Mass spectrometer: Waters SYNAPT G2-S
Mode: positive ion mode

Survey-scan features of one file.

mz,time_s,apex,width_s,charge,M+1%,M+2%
219.896,239,1.1e2,11,-,-,-
175.109,239,8.0e1,6,-,-,-
135.039,239,7.4e1,5,-,-,-
161.091,240,1.5e2,8,-,-,-
268.912,240,1.5e2,6,-,-,-
182.130,240,1.4e2,9,-,-,-
181.927,240,1.4e2,10,-,-,-
86.011,240,1.4e2,8,-,-,-
192.155,241,3.9e2,18,-,-,-
284.296,241,3.2e2,4,-,-,-
219.141,241,1.3e2,7,-,-,-
173.925,241,8.1e1,7,-,-,-
206.150,241,6.8e1,4,-,-,-
166.955,242,2.2e2,6,-,-,-
192.945,242,2.1e2,3,-,-,-
279.863,242,2.1e2,3,-,-,-
190.927,242,1.6e2,9,-,-,-
184.988,242,3.0e2,4,-,-,-
193.927,242,2.3e2,4,-,-,-
124.951,242,1.6e2,2,-,-,-
383.262,242,1.6e2,9,-,-,-
124.965,242,8.6e1,8,-,-,-
145.030,243,1.4e2,17,-,-,-
142.956,244,2.0e2,15,-,-,-
163.032,244,1.6e2,4,-,-,-
367.270,244,1.2e2,3,-,-,-
127.972,244,3.6e2,3,-,-,-
131.998,244,1.2e2,6,-,-,-
170.093,244,1.0e2,7,-,-,-
138.967,245,2.3e2,7,-,-,-
171.144,245,3.4e2,5,-,-,-
161.007,245,2.5e2,3,-,-,-
92.959,245,1.7e2,19,-,-,-
214.138,245,1.7e2,9,-,-,-
209.977,245,1.4e2,9,-,-,-
260.936,245,8.1e1,6,-,-,-
114.960,246,2.5e2,5,-,-,-
429.245,246,2.1e2,9,-,-,-
124.950,246,1.7e2,4,-,-,-
157.997,246,1.6e2,5,-,-,-
